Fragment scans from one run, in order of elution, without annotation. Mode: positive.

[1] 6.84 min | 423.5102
#m/z | int
173.094 | 1007
191.139 | 1205
215.119 | 818
231.092 | 976
255.174 | 867
265.271 | 792
281.096 | 1850
283.156 | 3672
295.101 | 688
309.123 | 752
311.159 | 2534
325.178 | 2514
337.164 | 729
365.255 | 1297
377.253 | 954
387.203 | 1146
388.253 | 723
393.258 | 964
395.224 | 1202
396.269 | 725
405.236 | 9999
406.310 | 2481

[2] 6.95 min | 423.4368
#m/z | int
173.101 | 816
189.081 | 1528
237.126 | 1394
253.144 | 818
265.058 | 792
281.104 | 1979
283.135 | 3178
293.130 | 792
295.125 | 851
309.088 | 815
311.168 | 2325
325.179 | 2461
335.125 | 1195
347.247 | 673
365.182 | 1759
377.265 | 958
387.208 | 1324
393.208 | 1152
395.218 | 735
404.188 | 2347
405.224 | 9999
406.148 | 1505

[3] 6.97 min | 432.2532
#m/z | int
331.194 | 525
332.158 | 1612
378.175 | 791
386.169 | 506
394.251 | 622
396.215 | 3003
397.143 | 590
398.192 | 768
412.297 | 897
413.256 | 3549
414.233 | 9999
415.162 | 2413

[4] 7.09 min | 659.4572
#m/z | int
396.173 | 487
439.256 | 1031
440.407 | 412
497.199 | 1217
499.171 | 582
525.338 | 441
539.150 | 468
540.201 | 858
553.150 | 488
557.179 | 466
595.202 | 639
596.250 | 659
607.185 | 478
612.169 | 411
616.316 | 420
622.230 | 825
623.180 | 1684
624.164 | 898
640.144 | 1677
641.238 | 9999
642.254 | 4648
643.244 | 3706

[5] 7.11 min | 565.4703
#m/z | int
237.104 | 1428
263.123 | 1793
265.099 | 904
387.196 | 767
403.251 | 9999
404.199 | 1803
405.228 | 1792
421.160 | 3581
422.179 | 1293
435.095 | 1263
445.106 | 864
449.186 | 748
476.261 | 745
518.212 | 1028
519.159 | 1000
521.279 | 788
528.166 | 1199
529.275 | 1835
546.263 | 2885
547.172 | 4196
548.254 | 2780
549.198 | 2922

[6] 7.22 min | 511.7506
#m/z | int
157.108 | 959
166.060 | 3925
194.113 | 1620
218.116 | 1645
220.247 | 1803
223.172 | 1271
244.155 | 1405
262.118 | 2644
268.088 | 978
380.230 | 1050
393.200 | 982
435.198 | 1155
441.179 | 984
465.156 | 1394
467.241 | 1910
475.156 | 2053
477.238 | 3361
485.194 | 1391
492.195 | 1658
493.153 | 5004
494.223 | 4458
495.215 | 9999

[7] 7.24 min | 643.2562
#m/z | int
463.268 | 660
479.271 | 760
481.277 | 3186
482.241 | 731
597.220 | 881
607.199 | 756
608.199 | 406
613.265 | 817
623.256 | 829
624.281 | 744
625.248 | 9999
626.228 | 3584
627.255 | 1238

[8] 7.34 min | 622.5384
#m/z | int
225.032 | 843
302.160 | 747
306.110 | 530
324.106 | 873
389.173 | 657
407.207 | 1937
425.223 | 729
477.293 | 537
505.268 | 2617
523.318 | 1001
550.332 | 1485
551.324 | 941
559.320 | 647
576.350 | 1671
577.286 | 959
578.321 | 698
586.280 | 1889
587.310 | 718
594.329 | 2029
595.331 | 878
604.304 | 9999
605.312 | 3239

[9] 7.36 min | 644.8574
#m/z | int
481.276 | 2483
482.356 | 859
483.205 | 1481
525.241 | 1120
553.188 | 1688
554.360 | 1081
555.321 | 1783
572.305 | 1695
597.245 | 9589
598.213 | 3935
600.263 | 1788
609.198 | 1948
610.436 | 1145
614.330 | 1283
615.229 | 1950
616.194 | 1490
625.281 | 9999
626.186 | 5278
626.475 | 1106
627.268 | 7533
628.201 | 1804
643.209 | 3913

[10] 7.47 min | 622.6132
#m/z | int
324.228 | 779
389.152 | 760
407.223 | 1426
425.178 | 812
441.303 | 850
453.731 | 706
459.255 | 709
505.318 | 1909
523.236 | 1044
549.283 | 689
550.320 | 2019
569.199 | 784
576.299 | 1614
577.317 | 1031
578.338 | 791
586.283 | 2221
587.220 | 1431
594.302 | 1903
603.240 | 4062
604.284 | 9999
605.273 | 3986
606.244 | 1255

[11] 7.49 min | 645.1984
#m/z | int
354.143 | 1195
355.155 | 771
453.280 | 1345
456.232 | 1024
463.292 | 944
465.231 | 753
481.154 | 1443
482.155 | 2021
483.203 | 3405
528.108 | 834
597.260 | 3230
598.232 | 759
607.321 | 803
609.246 | 1982
625.233 | 8119
626.259 | 4682
627.243 | 9999
628.196 | 5517
628.364 | 903
629.303 | 1626
643.210 | 5361
643.468 | 1196

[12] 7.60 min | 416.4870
#m/z | int
138.109 | 509
166.089 | 1367
199.175 | 644
210.094 | 785
215.114 | 471
217.181 | 591
218.113 | 1566
219.100 | 436
220.068 | 868
233.197 | 842
241.123 | 556
259.151 | 1019
284.210 | 461
302.102 | 1655
320.155 | 9999
321.192 | 1531
362.228 | 1424
368.236 | 551
380.219 | 3571
381.289 | 856
398.240 | 6694
399.176 | 1662

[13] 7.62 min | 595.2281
#m/z | int
180.074 | 5356
327.994 | 570
329.130 | 654
354.122 | 1211
355.161 | 978
396.196 | 1225
397.197 | 1054
398.270 | 620
497.141 | 738
533.855 | 586
534.109 | 603
548.472 | 846
549.082 | 751
558.271 | 1507
559.211 | 3152
560.161 | 1970
566.170 | 772
575.202 | 2124
576.178 | 5170
577.262 | 9999
578.114 | 2140
579.048 | 683

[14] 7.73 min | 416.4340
#m/z | int
150.111 | 1089
166.075 | 1203
199.093 | 596
204.189 | 1220
218.127 | 1345
233.214 | 588
241.165 | 594
259.135 | 759
277.115 | 644
302.144 | 1946
320.181 | 7162
321.137 | 645
328.179 | 876
362.236 | 1045
363.255 | 515
380.239 | 3425
381.202 | 583
384.335 | 660
386.303 | 577
397.223 | 1461
398.239 | 9999
399.211 | 2820

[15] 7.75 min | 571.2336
#m/z | int
267.118 | 563
268.135 | 431
269.167 | 1142
407.243 | 602
408.167 | 493
409.271 | 9999
410.288 | 2639
436.091 | 567
518.231 | 640
552.115 | 578
553.227 | 448
554.216 | 550

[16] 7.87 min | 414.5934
#m/z | int
166.091 | 792
171.141 | 442
220.076 | 473
231.196 | 1122
249.099 | 638
275.184 | 4038
296.159 | 694
314.133 | 674
326.186 | 748
344.156 | 2744
354.129 | 638
360.107 | 592
369.357 | 556
378.220 | 2846
379.188 | 1931
386.248 | 813
396.187 | 9999
397.184 | 2329
398.183 | 467

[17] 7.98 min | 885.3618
#m/z | int
438.281 | 1132
452.295 | 607
454.247 | 9999
726.374 | 461
744.460 | 591
839.480 | 1322
857.487 | 1786
858.489 | 720
867.512 | 981

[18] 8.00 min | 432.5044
#m/z | int
166.115 | 740
192.091 | 459
210.074 | 1383
231.139 | 611
235.184 | 2425
236.191 | 503
258.133 | 435
314.183 | 1099
318.146 | 603
336.172 | 5893
337.115 | 1456
358.134 | 1763
366.218 | 613
368.255 | 663
378.198 | 1490
379.193 | 431
384.259 | 793
386.239 | 898
396.223 | 9999
397.205 | 2827
414.217 | 7875
415.237 | 2212

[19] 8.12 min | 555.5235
#m/z | int
394.282 | 1166
408.166 | 1384
418.179 | 9999
419.188 | 2754
436.225 | 8446
437.181 | 3730
438.188 | 1271
439.290 | 1066
476.276 | 1628
491.226 | 1177
497.108 | 950
500.179 | 1022
502.179 | 939
508.720 | 1087
511.124 | 970
520.168 | 2044
521.161 | 992
536.169 | 3750
537.198 | 7553
537.439 | 1445
538.235 | 5117
539.217 | 3144

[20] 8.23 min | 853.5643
#m/z | int
420.261 | 472
436.236 | 1050
437.264 | 679
438.256 | 9999
439.243 | 1016

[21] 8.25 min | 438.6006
#m/z | int
242.122 | 429
267.131 | 1252
293.167 | 565
302.125 | 977
385.145 | 439
393.269 | 644
403.245 | 1498
419.218 | 1267
420.202 | 9999
421.212 | 3752
422.295 | 720

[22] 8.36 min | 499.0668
#m/z | int
371.183 | 9999
372.138 | 1734
463.174 | 713
469.186 | 677
479.243 | 2428
480.224 | 1817
481.251 | 2326
482.278 | 945

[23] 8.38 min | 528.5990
#m/z | int
379.191 | 516
410.129 | 411
428.211 | 3881
429.231 | 1150
462.210 | 473
474.250 | 573
483.119 | 1294
484.033 | 433
492.205 | 9999
493.210 | 3545
509.250 | 728
510.232 | 7968
511.187 | 2448
512.253 | 724

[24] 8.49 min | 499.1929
#m/z | int
204.102 | 1848
316.044 | 915
317.127 | 2544
350.159 | 1139
359.124 | 1736
371.138 | 9999
372.183 | 1830
428.218 | 925
434.126 | 1071
439.224 | 1236
440.152 | 1494
452.114 | 1539
454.222 | 1426
461.183 | 997
463.267 | 1738
464.262 | 1306
469.218 | 1522
479.235 | 9032
480.215 | 8940
481.276 | 5971
482.200 | 5356
483.265 | 1776

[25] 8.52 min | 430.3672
#m/z | int
210.099 | 677
218.021 | 401
283.122 | 410
314.180 | 422
342.106 | 407
366.226 | 638
384.295 | 743
393.180 | 1113
394.138 | 1924
395.211 | 1026
411.221 | 2193
412.223 | 9999
413.159 | 2398

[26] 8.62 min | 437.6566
#m/z | int
215.992 | 2374
225.092 | 867
229.020 | 832
231.167 | 1100
243.098 | 960
263.100 | 1424
281.060 | 1446
283.147 | 1921
293.099 | 750
295.048 | 895
303.094 | 9999
304.183 | 1351
309.045 | 1369
361.234 | 825
372.328 | 839
389.206 | 721
391.233 | 1810
393.218 | 884
401.238 | 1705
419.214 | 5922
420.225 | 2440
421.229 | 2976

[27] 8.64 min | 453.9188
#m/z | int
229.094 | 529
281.110 | 452
283.140 | 424
401.317 | 462
417.230 | 598
419.251 | 1518
435.201 | 9999
436.211 | 3176
437.202 | 2207

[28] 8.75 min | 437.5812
#m/z | int
204.066 | 3867
205.045 | 1316
229.098 | 1435
261.135 | 1595
262.058 | 1246
265.197 | 1130
279.084 | 1712
281.183 | 2925
283.123 | 7026
285.148 | 2174
295.142 | 1588
303.119 | 1907
311.179 | 1205
365.236 | 1301
375.243 | 1136
393.202 | 2018
403.222 | 3701
417.151 | 4238
418.208 | 3213
419.235 | 3203
420.180 | 4096
421.188 | 9999

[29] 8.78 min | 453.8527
#m/z | int
241.096 | 1077
243.139 | 1136
249.146 | 541
279.139 | 1103
280.088 | 823
281.119 | 2256
296.191 | 1676
297.134 | 494
299.138 | 1296
307.154 | 409
361.182 | 493
389.191 | 1167
391.240 | 724
407.240 | 565
417.191 | 5673
418.198 | 1562
419.241 | 793
435.203 | 9999
436.213 | 7455
437.220 | 5580

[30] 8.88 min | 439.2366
#m/z | int
191.047 | 529
227.123 | 717
245.113 | 757
265.103 | 520
267.135 | 604
283.158 | 2785
284.182 | 821
285.128 | 2402
286.121 | 663
295.120 | 687
309.168 | 652
311.145 | 792
365.144 | 931
381.209 | 895
393.224 | 1505
394.254 | 809
403.204 | 2246
404.309 | 495
419.276 | 490
420.247 | 752
421.211 | 9999
422.233 | 3574

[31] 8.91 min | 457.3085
#m/z | int
215.084 | 697
283.122 | 643
318.268 | 7035
319.268 | 1645
403.276 | 999
421.239 | 4284
422.250 | 1813
437.267 | 1368
438.278 | 1695
439.225 | 9999
440.254 | 3032

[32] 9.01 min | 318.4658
#m/z | int
265.161 | 715
270.257 | 501
282.319 | 9296
283.290 | 1769
300.277 | 9999
301.284 | 1764

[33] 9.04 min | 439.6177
#m/z | int
213.122 | 738
223.137 | 683
265.072 | 730
281.118 | 918
283.155 | 1478
284.113 | 905
285.094 | 1152
293.151 | 674
311.183 | 1000
327.180 | 730
375.238 | 852
377.237 | 641
393.220 | 2912
394.179 | 719
395.311 | 1183
403.205 | 1481
405.211 | 1837
410.226 | 781
420.201 | 2129
421.205 | 9999
422.200 | 3408
423.266 | 8471

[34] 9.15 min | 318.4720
#m/z | int
265.204 | 503
282.249 | 4033
283.290 | 1209
300.289 | 9999
301.262 | 1300

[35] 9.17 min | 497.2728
#m/z | int
194.116 | 412
371.168 | 9999
372.157 | 1365
415.220 | 734
478.200 | 1522
480.271 | 872
481.223 | 634

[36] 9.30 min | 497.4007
#m/z | int
318.178 | 947
322.081 | 1248
369.326 | 1455
371.179 | 8764
372.186 | 2673
387.202 | 1152
391.178 | 991
411.398 | 947
419.258 | 1434
428.687 | 1232
435.227 | 913
452.161 | 1440
453.131 | 1365
463.115 | 1148
463.291 | 997
466.234 | 952
478.255 | 3999
479.236 | 9999
480.090 | 1026
480.325 | 3798
481.267 | 1036
487.000 | 1127

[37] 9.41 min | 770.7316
#m/z | int
418.142 | 419
436.201 | 9999
437.220 | 2317
563.250 | 1559
613.238 | 1295
725.242 | 705
733.343 | 714
750.382 | 878
751.324 | 1191
752.281 | 1182
752.456 | 424
753.374 | 920
754.426 | 438

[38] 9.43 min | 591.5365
#m/z | int
260.002 | 1106
261.040 | 2112
262.001 | 538
285.251 | 549
313.206 | 2309
366.013 | 1647
410.155 | 651
428.213 | 690
467.263 | 2446
468.083 | 1081
468.246 | 509
485.253 | 9999
486.272 | 2070
543.088 | 484
546.234 | 607
555.189 | 1603
556.312 | 927
563.292 | 1560
572.216 | 968
573.279 | 7465
574.204 | 1909
575.306 | 696

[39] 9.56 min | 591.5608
#m/z | int
275.053 | 1274
317.985 | 1156
366.066 | 2563
387.185 | 9999
427.171 | 1290
437.202 | 8251
456.089 | 1626
467.271 | 1584
468.265 | 1965
471.298 | 4997
485.229 | 4419
528.244 | 1346
543.188 | 1771
545.133 | 1643
557.320 | 2274
563.069 | 1295
572.205 | 3464
572.373 | 2129
573.279 | 7880
574.227 | 4414
575.210 | 2430
575.391 | 1120

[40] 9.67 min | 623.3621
#m/z | int
350.202 | 1647
351.014 | 1466
369.105 | 5825
405.271 | 1705
423.050 | 8212
423.208 | 3388
424.102 | 1976
428.284 | 1731
441.146 | 3371
477.186 | 6362
495.223 | 8100
517.991 | 2016
551.194 | 9999
552.173 | 1421
569.172 | 8676
570.168 | 1492
581.084 | 1371
588.283 | 4052
604.214 | 2993
605.323 | 2817
606.205 | 5483
613.149 | 1470

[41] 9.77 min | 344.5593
#m/z | int
240.199 | 878
282.254 | 3574
283.276 | 1323
300.224 | 9999
301.247 | 1484
308.261 | 2291
326.304 | 5429
327.244 | 1487

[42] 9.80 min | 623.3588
#m/z | int
299.136 | 1871
331.101 | 595
348.073 | 872
349.104 | 9999
419.180 | 6039
460.322 | 601
469.192 | 5009
496.198 | 682
551.122 | 588
552.116 | 660
569.177 | 745
577.382 | 907
588.261 | 636
600.948 | 609
604.278 | 3183
605.153 | 1676
606.151 | 1544
606.441 | 1179
607.305 | 626
610.228 | 596
621.240 | 1363
621.424 | 833

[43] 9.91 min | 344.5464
#m/z | int
120.047 | 1246
121.112 | 845
153.115 | 1333
161.990 | 1714
240.288 | 9735
254.241 | 1399
282.277 | 4213
283.886 | 2663
292.303 | 1021
299.241 | 1719
300.361 | 9999
301.188 | 6049
308.309 | 1738
310.308 | 6157
316.944 | 5654
317.865 | 739
322.303 | 941
325.053 | 742
326.259 | 5322
327.029 | 1052
327.258 | 4704
328.264 | 2778

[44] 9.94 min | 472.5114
#m/z | int
236.146 | 1311
317.147 | 568
453.329 | 2087
454.358 | 9999
455.318 | 4065
456.281 | 1134

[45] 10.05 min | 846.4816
#m/z | int
396.198 | 775
413.302 | 3034
414.278 | 1190
590.342 | 475
595.268 | 601
627.456 | 410
808.464 | 1348
809.492 | 783
810.447 | 407
825.554 | 590
826.475 | 9999
827.456 | 5000
828.433 | 1997

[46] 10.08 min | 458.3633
#m/z | int
253.074 | 1459
269.093 | 1461
309.305 | 1827
315.159 | 1795
317.195 | 2673
319.106 | 1765
329.194 | 5063
331.142 | 1371
349.678 | 2573
360.234 | 1983
399.207 | 1811
411.245 | 1496
412.232 | 2571
413.144 | 1557
421.215 | 2206
423.192 | 1516
429.297 | 1737
438.778 | 1387
439.246 | 9999
440.262 | 8647
441.163 | 8720
442.247 | 5429

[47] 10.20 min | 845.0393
#m/z | int
378.237 | 400
396.232 | 1616
397.221 | 453
413.297 | 421
494.256 | 533
508.237 | 460
572.262 | 642
573.259 | 442
590.267 | 9999
591.245 | 3244
608.264 | 1949
609.260 | 567
824.448 | 427
826.382 | 1324
827.408 | 837

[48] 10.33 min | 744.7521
#m/z | int
436.208 | 1337
470.392 | 1760
471.080 | 980
471.309 | 895
487.320 | 2170
488.341 | 4189
691.456 | 937
694.307 | 3322
695.388 | 2153
706.499 | 5009
707.513 | 1384
708.216 | 1437
708.512 | 2309
709.442 | 1561
710.416 | 977
712.429 | 1090
724.394 | 9999
724.563 | 1617
725.441 | 8100
726.356 | 4658
726.581 | 1459
727.442 | 6777

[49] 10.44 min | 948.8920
#m/z | int
396.241 | 1797
435.259 | 621
499.231 | 2041
515.202 | 603
517.199 | 3300
518.186 | 601
533.128 | 804
535.227 | 3232
694.268 | 2293
695.216 | 1394
712.273 | 1435
849.342 | 731
903.197 | 594
912.380 | 3645
913.458 | 1673
927.949 | 789
928.146 | 1019
928.476 | 5092
929.481 | 4660
930.442 | 9999
931.042 | 701
931.470 | 4250

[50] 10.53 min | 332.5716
#m/z | int
134.928 | 490
147.022 | 707
204.960 | 410
219.866 | 537
235.046 | 1146
240.271 | 9999
241.204 | 729
271.209 | 476
293.272 | 551
313.181 | 771

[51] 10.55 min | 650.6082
#m/z | int
212.135 | 1975
356.289 | 837
376.209 | 1435
377.315 | 1213
394.162 | 4379
395.170 | 961
450.389 | 2622
451.447 | 929
468.391 | 4272
469.380 | 1824
482.233 | 907
550.128 | 826
571.392 | 1593
572.478 | 859
604.328 | 925
613.374 | 1130
614.308 | 2021
615.311 | 853
631.293 | 3659
632.326 | 9999
633.394 | 3825
634.308 | 1431

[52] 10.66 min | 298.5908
#m/z | int
216.018 | 1850
268.116 | 5473
279.210 | 9999
281.177 | 5190

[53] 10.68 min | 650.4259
#m/z | int
212.052 | 2287
283.168 | 1514
356.213 | 1333
394.057 | 3459
395.188 | 1843
468.292 | 2136
468.541 | 1278
503.178 | 1319
525.107 | 1655
536.179 | 1994
550.149 | 1442
590.491 | 1484
591.447 | 1343
592.243 | 1648
613.229 | 1883
614.265 | 3183
615.294 | 1369
631.264 | 6235
632.350 | 9999
632.839 | 1374
633.265 | 3859
634.334 | 2644

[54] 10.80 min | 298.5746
#m/z | int
155.017 | 556
183.156 | 5380
211.084 | 2700
251.148 | 1019
262.240 | 3215
278.988 | 9999
281.178 | 2342
282.084 | 3515

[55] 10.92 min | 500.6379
#m/z | int
236.109 | 1071
359.139 | 1734
419.230 | 4094
420.205 | 1009
421.201 | 1078
422.209 | 531
481.215 | 406
482.359 | 9999
483.342 | 3008
484.370 | 677
485.273 | 5146

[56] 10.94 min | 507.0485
#m/z | int
155.018 | 556
170.971 | 909
229.072 | 682
243.052 | 1950
259.160 | 729
287.101 | 841
299.104 | 6347
300.105 | 942
301.099 | 568
349.107 | 9999
350.057 | 1443
351.068 | 857
375.329 | 764
381.134 | 6733
382.168 | 712
421.249 | 3813
422.261 | 1389
429.253 | 3012
435.213 | 722
487.305 | 1316
488.219 | 1005
504.797 | 796

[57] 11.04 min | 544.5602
#m/z | int
173.123 | 430
175.101 | 995
195.111 | 404
199.057 | 449
269.190 | 851
377.292 | 9999
378.359 | 2372
379.235 | 451
393.306 | 1177
394.277 | 415
411.292 | 2312
463.207 | 6147
464.227 | 2272
465.186 | 2746
466.149 | 696
510.183 | 402
529.330 | 799

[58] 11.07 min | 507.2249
#m/z | int
243.100 | 873
299.179 | 1383
349.120 | 1813
350.146 | 820
381.142 | 2798
382.173 | 747
385.284 | 638
421.201 | 893
429.293 | 9999
489.207 | 588
505.125 | 495

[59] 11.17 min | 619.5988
#m/z | int
499.320 | 9999
500.280 | 2368
539.329 | 1317
540.269 | 405

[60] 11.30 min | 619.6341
#m/z | int
499.316 | 9999
500.358 | 2257
501.340 | 569
539.323 | 1327
602.230 | 438

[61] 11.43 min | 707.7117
#m/z | int
587.367 | 9999
588.349 | 3152
589.351 | 806
672.410 | 630
690.407 | 1107

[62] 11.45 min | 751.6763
#m/z | int
569.272 | 709
631.388 | 9999
632.391 | 3718
633.453 | 557
709.309 | 1882
710.270 | 812
711.337 | 458
731.465 | 454
734.465 | 2558

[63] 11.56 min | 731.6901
#m/z | int
477.301 | 5703
478.366 | 1808
495.347 | 9999
496.347 | 1582
695.423 | 401
711.491 | 695
712.476 | 635
713.400 | 789
713.569 | 431

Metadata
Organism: Fungi
Instrument: amaZon X
Preparation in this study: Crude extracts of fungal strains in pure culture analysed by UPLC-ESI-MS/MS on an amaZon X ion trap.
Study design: Crude extracts of many fungal strains isolated from plant root endosphere were profiled by UPLC-ESI-MS/MS for chemotaxonomy. Each run is a different strain in pure culture.
Run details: material: crude extract of pure fungal culture; method: UPLC-ESI-MS/MS, amaZon X; setting: root endosphere isolate
Dataset: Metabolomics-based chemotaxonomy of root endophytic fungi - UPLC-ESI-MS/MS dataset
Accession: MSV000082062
